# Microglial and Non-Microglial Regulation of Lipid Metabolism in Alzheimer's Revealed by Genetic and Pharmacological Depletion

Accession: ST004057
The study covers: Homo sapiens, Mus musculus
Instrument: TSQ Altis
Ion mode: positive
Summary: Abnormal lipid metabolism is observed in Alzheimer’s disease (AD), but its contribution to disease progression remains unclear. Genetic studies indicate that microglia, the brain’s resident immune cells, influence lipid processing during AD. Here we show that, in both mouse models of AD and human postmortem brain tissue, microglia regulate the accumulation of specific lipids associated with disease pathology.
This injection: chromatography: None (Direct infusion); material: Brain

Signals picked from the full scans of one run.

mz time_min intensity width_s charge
954.9 6.57 3.5e5 7 -
728.0 6.57 2.7e5 11 -
698.8 6.58 3.5e5 14 -
718.9 6.58 3.3e5 9 -
677.9 6.58 3.1e5 7 -
981.0 6.59 3.7e5 9 -
721.7 6.61 3.5e5 10 -
948.9 6.61 2.2e5 4 -
997.7 6.62 3.4e5 10 -
988.1 6.63 3.4e5 6 1
977.8 6.63 3.3e5 25 -
972.9 6.65 3.8e5 6 1
732.3 6.66 3.8e5 6 -
943.1 6.66 3.4e5 4 -
994.0 6.69 3.8e5 21 -
728.9 6.70 3.7e5 3 -
929.1 6.70 3.6e5 8 -
888.0 6.70 2.9e5 7 -
908.9 6.71 3.3e5 14 -
924.3 6.74 3.1e5 10 -
666.0 6.74 3.0e5 4 -
959.1 6.74 2.7e5 7 -
864.9 6.75 2.9e5 6 -
965.0 6.78 3.1e5 8 -
898.8 6.79 2.8e5 4 -
940.1 6.81 3.8e5 8 -
962.1 6.81 3.6e5 10 -
963.7 6.81 3.3e5 7 -
887.3 6.81 3.2e5 10 -
980.0 6.82 3.7e5 6 -
614.0 6.82 2.8e5 6 -
726.8 6.82 2.7e5 7 -
907.1 6.83 3.6e5 6 -
926.5 6.83 3.6e5 4 -
919.2 6.85 3.6e5 5 -
915.9 6.87 2.7e5 4 -
705.1 6.90 3.7e5 7 -
983.2 6.91 3.2e5 9 -
672.0 6.91 3.1e5 10 -
826.9 6.93 3.7e5 7 -
917.2 6.94 3.4e5 11 -
